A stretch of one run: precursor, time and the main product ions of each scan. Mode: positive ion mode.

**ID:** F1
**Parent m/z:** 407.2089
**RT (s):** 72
• '86.0960' '100'
• '106.0511' '64'
• '127.0497' '99'
• '129.1033' '78'
• '132.1050' '57'
• '158.1043' '41'
• '170.0466' '42'
• '187.1042' '47'
• '227.1133' '56'
• '244.1657' '81'
• '301.1946' '77'
• '354.1237' '43'
• '388.6946' '43'
• '405.2550' '52'

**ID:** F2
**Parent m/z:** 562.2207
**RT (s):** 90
• '102.0290' '13'
• '127.0840' '9'
• '132.0845' '14'
• '185.0134' '9'
• '201.1259' '17'
• '234.1129' '35'
• '243.1157' '9'
• '262.1054' '20'
• '263.1059' '16'
• '270.9483' '12'
• '280.1176' '100'
• '280.2515' '10'
• '281.1216' '21'
• '297.1520' '10'

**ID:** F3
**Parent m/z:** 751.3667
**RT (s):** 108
• '155.0813' '11'
• '221.1298' '19'
• '301.1884' '20'
• '352.1751' '17'
• '373.9714' '12'
• '436.1437' '11'
• '451.2186' '13'
• '469.2815' '12'
• '517.0308' '12'
• '554.0523' '12'
• '587.4075' '11'
• '589.2421' '14'
• '622.0333' '12'
• '751.3730' '100'

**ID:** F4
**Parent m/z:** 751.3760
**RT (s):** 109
• '227.1224' '10'
• '227.1624' '12'
• '243.1421' '10'
• '283.1026' '14'
• '301.1819' '19'
• '324.0101' '10'
• '342.0345' '10'
• '505.2990' '12'
• '573.9628' '9'
• '643.6970' '11'
• '653.3167' '10'
• '705.9927' '9'
• '706.9905' '10'
• '751.3727' '100'

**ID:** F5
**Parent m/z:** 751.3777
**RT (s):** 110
• '116.0716' '11'
• '130.0891' '11'
• '173.0966' '12'
• '224.1069' '10'
• '227.1121' '12'
• '283.1012' '18'
• '301.1875' '19'
• '337.0754' '12'
• '415.1736' '10'
• '451.1531' '13'
• '470.2745' '17'
• '622.0189' '17'
• '625.0617' '11'
• '751.3746' '100'

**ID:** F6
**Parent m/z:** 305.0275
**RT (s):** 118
• '86.0968' '25'
• '98.0610' '10'
• '110.0668' '8'
• '132.1029' '32'
• '143.1160' '9'
• '155.9745' '16'
• '165.9944' '13'
• '173.9813' '12'
• '184.0062' '100'
• '200.1075' '9'
• '215.9790' '70'
• '217.1332' '14'
• '241.0091' '14'
• '245.1280' '22'

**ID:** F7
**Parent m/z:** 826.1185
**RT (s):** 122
• '144.0807' '4'
• '147.0635' '3'
• '159.0925' '2'
• '160.0760' '2'
• '188.0720' '42'
• '189.0724' '4'
• '205.1013' '11'
• '388.1231' '2'
• '539.9983' '3'
• '622.0286' '100'
• '623.0295' '20'

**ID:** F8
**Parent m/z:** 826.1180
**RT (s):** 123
• '146.0608' '4'
• '188.0707' '34'
• '189.0728' '2'
• '205.0969' '13'
• '206.1002' '3'
• '622.0293' '100'
• '623.0293' '18'
• '624.0350' '5'

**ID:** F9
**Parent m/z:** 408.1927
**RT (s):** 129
• '112.0484' '12'
• '113.0531' '15'
• '121.0420' '12'
• '127.0522' '15'
• '165.0660' '15'
• '175.0675' '12'
• '186.0661' '13'
• '188.0720' '100'
• '190.0827' '15'
• '205.0962' '35'
• '256.1555' '12'
• '283.1839' '18'
• '323.1299' '13'
• '403.1576' '15'

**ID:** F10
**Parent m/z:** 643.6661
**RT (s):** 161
• '86.0978' '100'
• '104.0530' '18'
• '187.0721' '19'
• '199.0961' '18'
• '228.1348' '23'
• '256.1284' '22'
• '284.1246' '50'
• '302.1558' '40'
• '359.1674' '18'
• '397.2134' '36'
• '398.2124' '24'
• '472.2156' '28'
• '497.2729' '21'
• '512.2639' '17'

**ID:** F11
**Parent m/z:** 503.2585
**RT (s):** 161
• '86.0965' '20'
• '155.0811' '20'
• '159.0882' '26'
• '169.1351' '33'
• '188.0697' '100'
• '197.1303' '36'
• '226.1180' '22'
• '227.1028' '25'
• '229.1566' '29'
• '240.1350' '21'
• '245.1261' '25'
• '272.1523' '23'
• '288.1441' '20'
• '316.1277' '23'

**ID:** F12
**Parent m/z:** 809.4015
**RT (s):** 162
• '129.0998' '22'
• '183.1488' '43'
• '211.1428' '36'
• '212.1494' '21'
• '318.1832' '17'
• '415.2362' '56'
• '442.7275' '19'
• '443.2294' '20'
• '586.2946' '17'
• '633.8183' '19'
• '642.7628' '17'
• '698.3391' '17'
• '701.7573' '19'
• '809.3987' '100'

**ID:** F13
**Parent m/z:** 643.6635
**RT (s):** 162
• '120.0827' '69'
• '128.1088' '46'
• '169.0966' '67'
• '197.1321' '65'
• '213.1588' '48'
• '217.0863' '56'
• '219.1530' '51'
• '284.1238' '78'
• '302.1529' '71'
• '310.2072' '56'
• '397.2211' '46'
• '425.2465' '45'
• '457.2572' '66'
• '472.2211' '100'

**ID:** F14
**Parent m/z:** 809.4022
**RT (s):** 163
• '86.0955' '24'
• '183.1515' '40'
• '205.0930' '23'
• '211.1416' '20'
• '213.1268' '15'
• '266.1080' '14'
• '415.2315' '35'
• '485.2442' '16'
• '536.7210' '13'
• '644.0134' '30'
• '693.3627' '16'
• '707.3527' '14'
• '806.8511' '16'
• '809.4031' '100'

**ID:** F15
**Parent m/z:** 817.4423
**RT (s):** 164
• '120.0823' '26'
• '195.1012' '16'
• '217.1365' '22'
• '219.1504' '100'
• '220.1544' '18'
• '227.1051' '16'
• '247.1446' '80'
• '248.1404' '18'
• '284.1105' '16'
• '318.1794' '18'
• '397.2070' '16'
• '622.0258' '28'
• '626.3197' '18'
• '817.4383' '21'

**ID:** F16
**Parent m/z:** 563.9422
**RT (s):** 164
• '84.0441' '18'
• '86.0950' '19'
• '110.0692' '18'
• '160.0998' '16'
• '173.0721' '17'
• '183.1118' '19'
• '183.1489' '100'
• '185.1657' '22'
• '188.0723' '98'
• '205.0958' '30'
• '368.1656' '16'
• '407.2261' '24'
• '442.2355' '16'
• '462.2343' '21'

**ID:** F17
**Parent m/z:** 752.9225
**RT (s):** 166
• '120.0802' '21'
• '215.1400' '68'
• '216.1407' '21'
• '226.1174' '19'
• '316.1881' '27'
• '344.1819' '100'
• '453.2379' '25'
• '588.3029' '37'
• '635.3423' '30'
• '636.3555' '23'
• '638.3567' '20'
• '653.3579' '42'
• '654.3573' '33'
• '729.9381' '23'

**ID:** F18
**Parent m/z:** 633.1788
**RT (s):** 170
• '85.0290' '2'
• '120.0796' '2'
• '153.0182' '2'
• '155.0796' '2'
• '284.1240' '3'
• '303.0881' '8'
• '304.0943' '2'
• '325.0655' '3'
• '331.1024' '16'
• '332.1107' '1'
• '377.0563' '1'
• '483.1084' '7'
• '631.1641' '3'
• '633.1788' '100'

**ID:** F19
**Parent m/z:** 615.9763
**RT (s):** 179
• '171.1129' '83'
• '183.1135' '70'
• '211.1401' '75'
• '217.1342' '74'
• '219.1478' '100'
• '223.1527' '71'
• '245.1255' '94'
• '247.9995' '61'
• '248.1508' '58'
• '351.9581' '59'
• '422.2173' '58'
• '463.5608' '73'
• '524.7109' '58'
• '540.0146' '59'

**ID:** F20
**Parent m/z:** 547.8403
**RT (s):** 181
• '86.0957' '97'
• '169.1279' '18'
• '183.1494' '41'
• '211.1400' '25'
• '231.1723' '27'
• '313.6849' '17'
• '327.6961' '30'
• '362.2197' '70'
• '362.7234' '38'
• '376.2176' '100'
• '376.7177' '72'
• '377.2230' '32'
• '378.2358' '18'
• '522.7021' '20'

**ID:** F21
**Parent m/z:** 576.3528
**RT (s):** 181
• '86.0963' '69'
• '183.1474' '23'
• '187.1027' '31'
• '195.1125' '22'
• '211.1447' '29'
• '231.1729' '46'
• '342.2035' '28'
• '390.7324' '30'
• '404.7355' '100'
• '405.2350' '59'
• '447.2815' '34'
• '461.2747' '47'
• '462.2779' '24'
• '518.3130' '25'

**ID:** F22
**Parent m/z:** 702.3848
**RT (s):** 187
• '86.0952' '23'
• '87.0577' '15'
• '152.0658' '16'
• '240.1395' '13'
• '247.1094' '14'
• '272.1742' '100'
• '274.1664' '14'
• '291.1366' '14'
• '339.1794' '14'
• '582.4202' '16'
• '602.0202' '21'
• '644.0146' '14'
• '644.0390' '16'
• '696.8132' '15'

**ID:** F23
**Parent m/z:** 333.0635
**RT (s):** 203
• '110.0601' '7'
• '125.0272' '6'
• '130.0675' '14'
• '131.0058' '11'
• '144.0796' '7'
• '152.9077' '9'
• '193.0644' '7'
• '213.0924' '8'
• '221.9417' '6'
• '235.1110' '8'
• '271.0764' '7'
• '276.9883' '7'
• '293.1858' '8'
• '333.0634' '100'

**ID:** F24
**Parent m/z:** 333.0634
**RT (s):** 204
• '97.0625' '9'
• '125.0577' '11'
• '130.0650' '51'
• '131.0687' '14'
• '152.0529' '10'
• '156.0110' '10'
• '160.9316' '7'
• '165.0713' '7'
• '177.0551' '7'
• '187.0322' '10'
• '214.9081' '7'
• '229.0714' '8'
• '247.1223' '7'
• '333.0656' '100'

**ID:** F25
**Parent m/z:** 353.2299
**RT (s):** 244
• '97.9898' '13'
• '110.0664' '13'
• '123.1177' '14'
• '138.9874' '13'
• '153.0375' '13'
• '159.1194' '12'
• '162.1013' '12'
• '195.0991' '13'
• '200.9654' '17'
• '224.0207' '16'
• '225.0137' '12'
• '291.9380' '12'
• '322.8475' '13'
• '353.2321' '100'

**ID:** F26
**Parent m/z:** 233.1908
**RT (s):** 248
• '84.9597' '8'
• '90.9680' '9'
• '93.0681' '10'
• '150.9405' '8'
• '160.1205' '8'
• '177.1190' '9'
• '192.9998' '8'
• '193.0345' '8'
• '199.0727' '9'
• '202.1331' '17'
• '217.1602' '78'
• '218.1617' '19'
• '219.9497' '8'
• '233.1931' '100'

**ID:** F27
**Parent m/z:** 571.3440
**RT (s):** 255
• '97.0677' '15'
• '125.9925' '14'
• '206.9376' '16'
• '227.1427' '28'
• '273.1833' '24'
• '285.7162' '18'
• '318.1185' '12'
• '355.2628' '100'
• '356.2609' '24'
• '373.2781' '30'
• '437.1425' '12'
• '503.2717' '12'
• '508.0515' '14'
• '510.2989' '14'

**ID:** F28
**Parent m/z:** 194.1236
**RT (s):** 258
• '76.9287' '7'
• '81.0329' '5'
• '107.0496' '100'
• '108.0494' '8'
• '109.9059' '6'
• '129.0043' '7'
• '133.0636' '5'
• '135.0438' '100'
• '136.9312' '11'
• '148.0798' '6'
• '150.0979' '8'
• '154.9479' '6'
• '162.8988' '5'
• '180.9175' '9'

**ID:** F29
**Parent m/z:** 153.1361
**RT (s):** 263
• '82.0645' '8'
• '92.8974' '10'
• '98.0815' '8'
• '105.0689' '13'
• '106.0204' '7'
• '109.0786' '7'
• '111.0926' '7'
• '125.0226' '7'
• '127.0877' '13'
• '130.0363' '10'
• '131.9226' '7'
• '133.0445' '10'
• '137.0995' '9'
• '153.1382' '100'

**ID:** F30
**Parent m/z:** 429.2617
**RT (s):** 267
• '89.9641' '8'
• '171.0297' '7'
• '230.8828' '7'
• '239.1891' '12'
• '245.1458' '8'
• '290.9941' '8'
• '292.9419' '9'
• '328.9701' '7'
• '337.2480' '8'
• '353.2424' '8'
• '356.2656' '8'
• '364.9412' '7'
• '373.0402' '16'
• '429.2651' '100'

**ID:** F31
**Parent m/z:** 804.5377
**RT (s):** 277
• '179.1092' '9'
• '185.1377' '11'
• '267.0320' '8'
• '320.0608' '9'
• '439.7301' '13'
• '475.9754' '8'
• '482.9709' '8'
• '492.9215' '9'
• '572.9617' '8'
• '622.0335' '10'
• '723.1151' '9'
• '779.0672' '12'
• '797.3876' '10'
• '804.5345' '100'

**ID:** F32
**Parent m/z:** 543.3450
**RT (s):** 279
• '200.9694' '10'
• '257.0403' '19'
• '270.0371' '12'
• '287.0084' '11'
• '297.9801' '11'
• '346.0378' '12'
• '386.7059' '12'
• '413.1776' '14'
• '429.0789' '14'
• '445.2296' '13'
• '446.2395' '13'
• '508.2994' '16'
• '525.3431' '21'
• '543.3421' '100'

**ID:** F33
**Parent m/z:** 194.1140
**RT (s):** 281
• '80.0433' '9'
• '84.9584' '10'
• '90.0631' '8'
• '98.0608' '7'
• '100.0188' '6'
• '105.0420' '8'
• '107.0484' '62'
• '107.9292' '9'
• '114.9747' '7'
• '116.0022' '8'
• '116.9667' '7'
• '135.0439' '100'
• '150.0582' '7'
• '178.1420' '8'

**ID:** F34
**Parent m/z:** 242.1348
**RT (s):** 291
• '81.0672' '18'
• '95.0844' '25'
• '143.0612' '14'
• '164.0580' '13'
• '169.0691' '26'
• '170.0792' '40'
• '190.0896' '13'
• '193.0353' '14'
• '196.0961' '21'
• '197.1055' '17'
• '206.1148' '35'
• '215.1199' '26'
• '224.1240' '100'
• '233.1327' '70'

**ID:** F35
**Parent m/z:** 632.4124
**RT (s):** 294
• '337.2537' '5'
• '355.2634' '100'
• '356.2668' '28'
• '357.2707' '3'
• '373.2750' '25'
• '374.2769' '6'
• '419.7690' '3'
• '431.2753' '6'
• '437.2799' '4'
• '447.2422' '15'
• '448.2433' '5'
• '465.2531' '26'
• '466.2534' '9'
• '483.2637' '6'

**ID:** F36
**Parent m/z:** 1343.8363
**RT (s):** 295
• '431.2776' '41'
• '432.2816' '10'
• '449.2887' '3'
• '839.5632' '100'
• '840.5678' '52'
• '841.5709' '16'
• '842.5685' '3'

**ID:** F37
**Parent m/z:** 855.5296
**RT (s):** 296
• '355.2679' '11'
• '431.2752' '5'
• '447.2484' '40'
• '448.2422' '12'
• '465.2513' '50'
• '466.2581' '16'
• '483.2766' '17'
• '484.2656' '5'
• '485.2732' '4'
• '569.6881' '4'
• '616.3731' '5'
• '631.9755' '4'
• '760.8745' '4'
• '855.5291' '100'

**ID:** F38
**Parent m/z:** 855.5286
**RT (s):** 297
• '355.2632' '7'
• '431.2847' '10'
• '447.2408' '28'
• '448.2407' '20'
• '450.3670' '5'
• '453.2594' '8'
• '465.2517' '90'
• '466.2608' '12'
• '467.2670' '6'
• '483.2552' '6'
• '484.2623' '9'
• '601.5792' '7'
• '732.7420' '6'
• '855.5249' '100'

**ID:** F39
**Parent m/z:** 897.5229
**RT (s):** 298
• '80.9488' '6'
• '355.2701' '6'
• '431.2757' '11'
• '432.2796' '5'
• '453.2566' '13'
• '454.2587' '7'
• '466.2687' '5'
• '489.2360' '100'
• '490.2401' '19'
• '491.2355' '25'
• '651.8901' '5'
• '856.5355' '5'
• '860.5237' '5'
• '861.5475' '6'

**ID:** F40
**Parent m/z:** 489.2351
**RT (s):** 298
• '80.9471' '45'
• '227.1362' '12'
• '355.2686' '15'
• '356.2622' '14'
• '411.2222' '23'
• '429.2426' '13'
• '431.2755' '28'
• '433.2409' '19'
• '447.2398' '100'
• '448.2491' '23'
• '453.2610' '65'
• '454.2559' '14'
• '465.2471' '56'
• '483.2666' '22'

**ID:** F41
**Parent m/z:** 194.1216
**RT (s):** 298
• '105.0711' '7'
• '107.0492' '36'
• '109.9599' '5'
• '117.0687' '8'
• '122.0733' '7'
• '135.0439' '100'
• '136.0468' '19'
• '139.0158' '7'
• '147.0300' '6'
• '150.9807' '8'
• '163.0826' '9'
• '176.0620' '6'
• '181.0576' '6'
• '194.1202' '29'

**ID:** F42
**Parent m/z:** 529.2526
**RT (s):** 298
• '84.9587' '9'
• '118.0816' '9'
• '327.0363' '8'
• '355.2589' '12'
• '393.2077' '8'
• '419.1402' '8'
• '419.7414' '10'
• '431.2762' '100'
• '432.2831' '47'
• '433.2900' '11'
• '435.2218' '8'
• '447.2454' '16'
• '456.2649' '8'
• '465.2420' '10'

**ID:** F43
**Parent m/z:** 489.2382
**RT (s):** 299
• '147.1167' '20'
• '313.1441' '13'
• '314.2771' '15'
• '393.2085' '13'
• '395.1965' '10'
• '429.2374' '12'
• '430.2371' '19'
• '431.2746' '24'
• '434.2413' '18'
• '447.2436' '35'
• '453.2514' '21'
• '456.2481' '12'
• '465.2504' '100'
• '466.2581' '24'

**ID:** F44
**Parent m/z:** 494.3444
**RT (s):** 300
• '95.0844' '25'
• '120.0660' '32'
• '216.0628' '16'
• '243.1730' '20'
• '321.2526' '20'
• '337.2743' '29'
• '412.2253' '16'
• '429.2373' '52'
• '447.2432' '61'
• '448.2415' '31'
• '453.2783' '34'
• '458.3276' '28'
• '465.2497' '100'
• '466.2526' '58'

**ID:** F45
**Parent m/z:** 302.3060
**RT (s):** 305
• '88.0746' '16'
• '98.9728' '4'
• '110.0953' '4'
• '124.0200' '4'
• '130.0488' '6'
• '145.1002' '5'
• '179.1736' '4'
• '194.8914' '4'
• '222.0315' '5'
• '226.0634' '4'
• '244.8390' '5'
• '253.1054' '4'
• '258.1210' '4'
• '302.3070' '100'

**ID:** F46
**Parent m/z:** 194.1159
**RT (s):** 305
• '81.9595' '12'
• '90.9027' '9'
• '91.0563' '12'
• '92.9019' '11'
• '104.9546' '13'
• '105.0430' '13'
• '107.0487' '80'
• '127.9393' '17'
• '135.0437' '100'
• '144.0504' '14'
• '146.0290' '18'
• '152.9058' '11'
• '169.1322' '12'
• '170.9098' '10'

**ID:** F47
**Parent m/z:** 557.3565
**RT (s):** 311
• '201.1680' '14'
• '250.9846' '12'
• '277.0177' '12'
• '296.9968' '10'
• '298.8937' '10'
• '298.9315' '10'
• '323.1133' '13'
• '366.8698' '11'
• '394.7997' '10'
• '455.0067' '10'
• '467.2531' '11'
• '483.1809' '13'
• '517.0933' '10'
• '557.3541' '100'

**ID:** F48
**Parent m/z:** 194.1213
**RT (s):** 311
• '81.0447' '6'
• '84.9628' '9'
• '97.0588' '6'
• '98.9883' '6'
• '107.0489' '45'
• '111.0798' '8'
• '111.9983' '7'
• '118.9264' '6'
• '125.9120' '6'
• '135.0443' '100'
• '136.0462' '11'
• '146.0256' '6'
• '170.9131' '8'
• '191.0371' '6'

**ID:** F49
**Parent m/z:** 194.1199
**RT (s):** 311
• '79.0526' '8'
• '105.0690' '8'
• '107.0486' '42'
• '108.9573' '7'
• '113.9401' '13'
• '135.0441' '100'
• '136.0487' '15'
• '137.0871' '8'
• '146.9615' '8'
• '165.9722' '7'
• '176.1512' '7'
• '178.9202' '8'
• '185.9510' '9'
• '194.1196' '18'

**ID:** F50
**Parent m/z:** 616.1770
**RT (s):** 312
• '192.9937' '27'
• '242.9133' '38'
• '346.8437' '27'
• '349.9725' '27'
• '351.0299' '27'
• '367.7991' '39'
• '373.9484' '31'
• '413.9723' '42'
• '431.7032' '33'
• '540.0090' '100'
• '557.1637' '54'
• '558.0204' '53'
• '558.1579' '32'
• '616.1750' '52'

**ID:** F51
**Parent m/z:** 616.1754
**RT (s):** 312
• '307.9928' '27'
• '331.9442' '30'
• '339.6953' '32'
• '372.9354' '24'
• '443.8963' '26'
• '476.0093' '47'
• '476.1964' '36'
• '477.9975' '39'
• '531.1053' '25'
• '540.0098' '100'
• '557.1649' '83'
• '558.0101' '35'
• '558.1694' '47'
• '616.1768' '67'

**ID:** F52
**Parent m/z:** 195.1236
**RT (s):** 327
• '91.0546' '5'
• '97.9916' '5'
• '107.0490' '32'
• '107.9612' '5'
• '118.0004' '5'
• '125.9609' '5'
• '126.9745' '6'
• '135.0045' '5'
• '135.0441' '100'
• '136.0463' '19'
• '149.0466' '6'
• '169.9261' '6'
• '173.0269' '5'
• '180.9207' '6'

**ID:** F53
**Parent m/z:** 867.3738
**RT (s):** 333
• '86.0952' '4'
• '159.0812' '4'
• '215.9984' '3'
• '300.1251' '3'
• '367.9831' '3'
• '437.1891' '4'
• '453.1660' '100'
• '454.1685' '33'
• '455.1679' '12'
• '517.2253' '4'
• '571.7486' '3'
• '652.0383' '4'
• '828.0393' '3'
• '835.9639' '3'

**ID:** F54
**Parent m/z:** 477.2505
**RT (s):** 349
• '137.9715' '14'
• '154.9459' '15'
• '160.0772' '16'
• '183.0696' '13'
• '216.9157' '13'
• '387.0919' '13'
• '395.2217' '24'
• '413.2372' '26'
• '414.2503' '25'
• '431.2478' '83'
• '432.2643' '22'
• '449.2569' '100'
• '450.2667' '25'
• '467.2631' '29'

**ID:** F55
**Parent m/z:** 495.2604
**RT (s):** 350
• '104.1068' '20'
• '124.9963' '8'
• '152.0538' '10'
• '178.8901' '15'
• '184.0744' '100'
• '185.0779' '10'
• '255.1318' '10'
• '320.9142' '9'
• '364.1126' '11'
• '365.3206' '13'
• '380.8378' '9'
• '437.2372' '14'
• '449.1248' '8'
• '450.2399' '10'

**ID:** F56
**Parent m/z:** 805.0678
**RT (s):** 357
• '357.2790' '7'
• '415.2828' '100'
• '416.2862' '22'
• '417.2901' '3'
• '433.2931' '16'
• '434.2964' '3'
• '608.4213' '6'
• '608.9216' '5'

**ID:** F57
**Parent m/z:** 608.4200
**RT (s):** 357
• '243.2103' '4'
• '339.2700' '5'
• '357.2797' '100'
• '358.2840' '29'
• '359.2865' '4'
• '403.2653' '4'
• '412.2733' '6'
• '421.2797' '4'
• '431.2469' '15'
• '432.2527' '5'
• '449.2574' '29'
• '450.2623' '5'
• '467.2694' '12'
• '468.2758' '5'

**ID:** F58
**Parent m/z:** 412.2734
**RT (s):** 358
• '101.0593' '7'
• '135.1187' '8'
• '147.1145' '8'
• '201.1652' '7'
• '215.1787' '12'
• '247.1715' '10'
• '261.1890' '8'
• '275.2028' '8'
• '321.2603' '7'
• '339.2715' '10'
• '357.2804' '100'
• '358.2828' '19'
• '359.2907' '6'
• '395.2236' '11'

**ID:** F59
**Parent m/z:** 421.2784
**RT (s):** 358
• '109.1025' '10'
• '161.1350' '14'
• '229.1577' '12'
• '247.1716' '27'
• '275.1981' '8'
• '281.1641' '8'
• '347.0987' '8'
• '357.2818' '100'
• '358.2804' '12'
• '409.1750' '11'
• '410.1942' '8'
• '411.1931' '24'
• '412.1984' '10'
• '419.2852' '8'

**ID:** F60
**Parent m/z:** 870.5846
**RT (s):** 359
• '155.0115' '5'
• '216.0620' '6'
• '306.2815' '5'
• '337.2752' '100'
• '338.2797' '20'
• '339.2789' '4'
• '357.2783' '4'
• '417.2384' '3'
• '437.2686' '7'
• '460.2814' '13'
• '461.2836' '6'
• '475.2395' '5'
• '478.2936' '54'
• '479.2983' '11'

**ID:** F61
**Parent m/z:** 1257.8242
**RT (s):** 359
• '437.2670' '2'
• '473.2414' '100'
• '474.2443' '26'
• '475.2369' '29'
• '476.2429' '5'
• '865.5374' '8'
• '866.5281' '4'
• '867.5328' '3'

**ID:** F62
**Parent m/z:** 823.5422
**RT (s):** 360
• '135.1206' '5'
• '411.2024' '5'
• '415.2792' '6'
• '429.2300' '7'
• '431.2714' '14'
• '437.1964' '20'
• '449.2594' '42'
• '450.2546' '5'
• '467.2699' '32'
• '538.3129' '5'
• '627.3920' '8'
• '627.8951' '8'
• '628.3936' '11'
• '823.5416' '100'

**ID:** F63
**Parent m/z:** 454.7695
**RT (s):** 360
• '203.1427' '7'
• '231.1852' '5'
• '249.1870' '6'
• '275.2006' '10'
• '339.2720' '9'
• '357.2771' '39'
• '358.2810' '6'
• '415.2832' '100'
• '416.2839' '21'
• '417.2874' '7'
• '431.2511' '10'
• '433.2892' '19'
• '434.2792' '6'
• '449.2628' '7'

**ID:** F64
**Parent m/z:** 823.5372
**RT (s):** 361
• '415.2807' '15'
• '431.2718' '16'
• '432.2600' '6'
• '435.2460' '6'
• '437.2044' '14'
• '449.2613' '11'
• '467.2761' '13'
• '468.2691' '9'
• '486.2457' '6'
• '627.3904' '8'
• '627.8900' '17'
• '628.4040' '9'
• '785.5321' '7'
• '823.5396' '100'

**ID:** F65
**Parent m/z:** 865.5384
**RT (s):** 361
• '337.2757' '14'
• '437.2620' '15'
• '454.1792' '7'
• '473.2408' '100'
• '474.2410' '17'
• '475.1851' '12'
• '475.2395' '26'
• '475.7909' '72'
• '476.2404' '9'
• '476.2925' '30'
• '476.7869' '17'
• '478.2894' '14'
• '824.5494' '12'
• '825.5623' '8'

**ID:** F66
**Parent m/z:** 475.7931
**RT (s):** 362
• '104.1081' '30'
• '184.0735' '100'
• '240.1003' '53'
• '280.1524' '62'
• '289.1530' '27'
• '337.2728' '75'
• '355.2116' '28'
• '414.2465' '29'
• '415.2860' '47'
• '431.2456' '50'
• '437.2653' '27'
• '449.2585' '49'
• '467.2645' '36'
• '473.1967' '26'

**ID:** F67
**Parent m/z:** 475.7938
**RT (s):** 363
• '80.9485' '67'
• '104.1039' '42'
• '184.0727' '97'
• '240.1019' '53'
• '280.1487' '98'
• '289.1524' '44'
• '337.2748' '100'
• '396.2288' '45'
• '413.2392' '66'
• '431.2559' '61'
• '437.2533' '37'
• '449.2577' '68'
• '467.2709' '45'
• '473.1977' '48'

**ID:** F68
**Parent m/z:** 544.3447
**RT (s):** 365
• '86.0974' '18'
• '104.1063' '56'
• '119.0873' '6'
• '146.9814' '18'
• '184.0721' '35'
• '258.1085' '10'
• '337.2715' '27'
• '415.7838' '7'
• '433.3042' '7'
• '456.2817' '6'
• '483.2492' '100'
• '484.2556' '27'
• '485.2570' '9'
• '542.3226' '7'

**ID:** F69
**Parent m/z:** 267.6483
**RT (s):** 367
• '103.1311' '36'
• '124.9993' '69'
• '149.0723' '32'
• '173.9529' '31'
• '180.9567' '31'
• '181.0270' '32'
• '184.0714' '99'
• '213.1369' '100'
• '215.0933' '32'
• '228.9809' '31'
• '236.9822' '37'
• '240.1004' '58'
• '241.0997' '32'
• '255.0624' '34'

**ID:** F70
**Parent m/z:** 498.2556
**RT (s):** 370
• '86.0959' '5'
• '90.9757' '3'
• '125.0011' '14'
• '167.9758' '10'
• '184.0738' '100'
• '185.0785' '8'
• '185.9892' '4'
• '258.1087' '4'
• '437.2040' '13'
• '437.2667' '2'
• '438.2047' '8'
• '455.2136' '3'
• '479.3361' '3'
• '496.3347' '2'

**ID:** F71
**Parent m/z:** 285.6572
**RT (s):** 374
• '95.0868' '58'
• '104.1100' '73'
• '162.9496' '42'
• '169.0174' '47'
• '171.0667' '40'
• '173.0483' '54'
• '181.0773' '48'
• '184.0734' '100'
• '210.0955' '49'
• '210.9742' '56'
• '213.1239' '59'
• '228.9768' '95'
• '231.8625' '42'
• '236.0120' '54'

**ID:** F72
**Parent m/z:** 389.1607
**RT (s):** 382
• '91.0521' '9'
• '159.0313' '7'
• '211.0251' '35'
• '223.0691' '10'
• '229.0387' '35'
• '230.0401' '9'
• '247.0473' '100'
• '248.0460' '18'
• '271.0302' '11'
• '287.0557' '18'
• '288.0569' '17'
• '305.0702' '35'
• '306.0764' '14'
• '323.0802' '43'

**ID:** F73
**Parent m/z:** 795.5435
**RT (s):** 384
• '142.9430' '11'
• '184.0765' '10'
• '294.2952' '15'
• '339.2851' '8'
• '435.8295' '12'
• '499.1373' '10'
• '504.9755' '9'
• '538.5185' '50'
• '543.4089' '9'
• '546.8244' '8'
• '553.1248' '12'
• '572.8243' '9'
• '719.0343' '10'
• '795.5426' '100'

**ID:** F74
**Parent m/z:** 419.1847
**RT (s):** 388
• '122.9724' '8'
• '146.9814' '17'
• '184.0763' '16'
• '203.0524' '12'
• '204.0591' '6'
• '228.9404' '8'
• '264.0325' '9'
• '297.8165' '13'
• '319.0735' '9'
• '321.1475' '8'
• '361.3314' '6'
• '363.3106' '6'
• '376.2897' '8'
• '419.1806' '100'

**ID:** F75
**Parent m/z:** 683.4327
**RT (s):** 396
• '123.0762' '11'
• '165.0213' '13'
• '184.0799' '8'
• '184.8901' '9'
• '222.9791' '8'
• '273.0289' '9'
• '315.1959' '8'
• '320.9684' '11'
• '323.2594' '18'
• '336.2310' '9'
• '361.2692' '8'
• '379.2357' '8'
• '487.2844' '18'
• '683.4333' '100'

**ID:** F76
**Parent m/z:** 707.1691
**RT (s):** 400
• '143.0845' '7'
• '184.0735' '29'
• '185.0796' '9'
• '200.9543' '9'
• '343.0125' '7'
• '343.4097' '10'
• '357.0695' '14'
• '411.1029' '10'
• '547.5508' '8'
• '611.0540' '11'
• '645.0059' '8'
• '668.9780' '12'
• '705.3398' '8'
• '707.1685' '100'

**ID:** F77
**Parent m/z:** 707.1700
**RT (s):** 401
• '84.0890' '4'
• '90.9816' '4'
• '175.1145' '5'
• '184.0732' '46'
• '227.1165' '5'
• '264.2668' '12'
• '289.0111' '4'
• '315.1938' '5'
• '339.1273' '4'
• '343.0178' '9'
• '403.3155' '4'
• '437.2485' '4'
• '599.1721' '5'
• '707.1703' '100'

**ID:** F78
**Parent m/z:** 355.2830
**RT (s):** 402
• '85.0993' '18'
• '91.0560' '11'
• '93.0750' '11'
• '99.0251' '17'
• '101.0410' '20'
• '115.0550' '14'
• '121.1016' '22'
• '151.0746' '16'
• '159.1190' '17'
• '160.1229' '11'
• '187.1531' '11'
• '247.1749' '12'
• '248.8794' '12'
• '355.2805' '100'

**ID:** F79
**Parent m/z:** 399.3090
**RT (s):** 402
• '90.9753' '9'
• '126.9668' '15'
• '137.0584' '8'
• '159.9706' '11'
• '208.0239' '9'
• '213.0466' '9'
• '276.0687' '9'
• '298.2744' '12'
• '313.9414' '13'
• '314.1509' '9'
• '332.8070' '9'
• '335.3008' '12'
• '356.2357' '10'
• '399.3081' '100'

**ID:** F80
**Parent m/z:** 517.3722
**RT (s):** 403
• '119.0505' '4'
• '119.0869' '5'
• '146.9172' '5'
• '168.0554' '4'
• '168.9213' '5'
• '175.9938' '7'
• '184.0733' '16'
• '206.9867' '6'
• '233.7770' '4'
• '351.0269' '5'
• '451.2578' '6'
• '459.2422' '5'
• '479.2335' '5'
• '517.3730' '100'

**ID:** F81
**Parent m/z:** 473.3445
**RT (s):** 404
• '81.0691' '5'
• '95.0864' '11'
• '96.0446' '8'
• '104.1070' '7'
• '119.9542' '5'
• '168.0789' '6'
• '181.0833' '7'
• '191.1496' '6'
• '196.9307' '8'
• '211.8105' '6'
• '242.0070' '5'
• '311.1809' '6'
• '373.1481' '6'
• '473.3447' '100'

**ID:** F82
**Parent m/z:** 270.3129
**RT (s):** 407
• '85.1000' '4'
• '93.0725' '4'
• '102.1295' '6'
• '117.9795' '4'
• '145.0760' '3'
• '186.2224' '45'
• '187.0990' '4'
• '187.2270' '4'
• '199.1469' '4'
• '212.9921' '3'
• '222.1361' '4'
• '228.1071' '4'
• '253.1987' '6'
• '270.3159' '100'

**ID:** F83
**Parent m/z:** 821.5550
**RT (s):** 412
• '86.0945' '6'
• '172.1036' '3'
• '184.0735' '100'
• '185.0734' '12'
• '226.9497' '7'
• '288.2121' '3'
• '309.2023' '3'
• '355.2596' '3'
• '566.5526' '3'
• '631.1826' '3'
• '818.6396' '3'
• '819.5727' '4'
• '819.6753' '3'
• '821.5515' '73'

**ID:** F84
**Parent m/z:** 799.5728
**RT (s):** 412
• '107.0857' '4'
• '124.9965' '5'
• '184.0738' '64'
• '273.1814' '4'
• '337.2544' '10'
• '355.2630' '100'
• '356.2694' '25'
• '357.2724' '5'
• '373.2743' '6'
• '374.2804' '6'
• '376.2728' '4'
• '539.5174' '4'
• '560.5044' '4'
• '727.5335' '16'

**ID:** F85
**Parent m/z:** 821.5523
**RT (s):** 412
• '86.0992' '4'
• '117.0951' '3'
• '184.0736' '100'
• '185.0767' '6'
• '280.9060' '3'
• '286.8336' '4'
• '356.2669' '4'
• '512.3586' '3'
• '560.4970' '4'
• '642.5743' '6'
• '659.3837' '4'
• '680.7324' '3'
• '819.4955' '4'
• '821.5561' '43'

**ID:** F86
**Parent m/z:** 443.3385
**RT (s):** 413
• '125.0541' '7'
• '136.0533' '7'
• '158.0184' '6'
• '184.0744' '9'
• '184.8999' '8'
• '191.1080' '6'
• '249.1235' '12'
• '277.1549' '8'
• '294.2787' '9'
• '299.0708' '7'
• '340.2874' '9'
• '341.0221' '7'
• '382.3295' '13'
• '443.3347' '100'

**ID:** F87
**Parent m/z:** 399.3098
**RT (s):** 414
• '81.0672' '11'
• '119.9124' '15'
• '128.9588' '15'
• '128.9845' '11'
• '158.1055' '14'
• '166.1855' '10'
• '185.0083' '16'
• '201.1619' '12'
• '254.1514' '10'
• '259.2098' '11'
• '264.2664' '13'
• '299.2707' '12'
• '304.8104' '13'
• '399.3049' '100'

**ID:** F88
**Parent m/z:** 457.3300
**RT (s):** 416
• '107.0867' '7'
• '140.9099' '6'
• '142.0975' '6'
• '169.0846' '5'
• '184.8894' '14'
• '211.1529' '6'
• '229.1113' '6'
• '256.2632' '5'
• '325.2105' '5'
• '373.2872' '5'
• '374.7567' '6'
• '455.2516' '7'
• '455.3054' '13'
• '457.3299' '100'

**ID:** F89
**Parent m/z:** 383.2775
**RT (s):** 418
• '135.0017' '7'
• '169.0272' '8'
• '171.1157' '8'
• '180.0701' '9'
• '184.0744' '8'
• '195.0986' '10'
• '199.1799' '9'
• '216.1007' '7'
• '229.1615' '7'
• '235.1284' '9'
• '237.1170' '11'
• '297.2984' '8'
• '336.3127' '8'
• '383.2773' '100'

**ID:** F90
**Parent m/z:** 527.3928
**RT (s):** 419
• '86.0952' '4'
• '109.1010' '2'
• '151.0382' '3'
• '199.0003' '3'
• '212.0714' '2'
• '229.1792' '2'
• '283.2836' '3'
• '284.8089' '2'
• '311.2892' '2'
• '334.2863' '2'
• '369.8074' '2'
• '473.3474' '2'
• '524.3729' '2'
• '527.3905' '100'

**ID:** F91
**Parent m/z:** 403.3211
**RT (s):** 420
• '120.0810' '100'
• '121.0655' '25'
• '127.0712' '4'
• '138.0920' '5'
• '140.9966' '4'
• '149.9865' '6'
• '166.0877' '14'
• '173.0123' '4'
• '222.1571' '5'
• '248.9768' '4'
• '279.0306' '5'
• '291.0900' '8'
• '315.9841' '4'
• '346.1702' '4'

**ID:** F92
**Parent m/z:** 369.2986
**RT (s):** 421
• '86.0945' '4'
• '93.0723' '4'
• '119.0866' '4'
• '132.1034' '18'
• '133.1026' '6'
• '184.8893' '9'
• '214.2168' '3'
• '243.1733' '4'
• '243.8468' '3'
• '259.1340' '4'
• '300.0666' '4'
• '310.3278' '4'
• '352.0142' '4'
• '369.2969' '100'

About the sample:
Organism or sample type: Bifidobacterium breve
Mass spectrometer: maXis
Preparation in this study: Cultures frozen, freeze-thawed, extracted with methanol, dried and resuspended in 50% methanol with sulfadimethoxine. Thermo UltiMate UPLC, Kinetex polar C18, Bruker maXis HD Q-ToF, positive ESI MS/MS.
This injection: strain: Bifidobacterium breve HPH0326; medium: fecal culture medium with bile salts; material: bacterial culture; extract: methanol; method: polar C18 reverse phase, positive ESI, maXis Q-ToF; time: 72 h anaerobic incubation
Title: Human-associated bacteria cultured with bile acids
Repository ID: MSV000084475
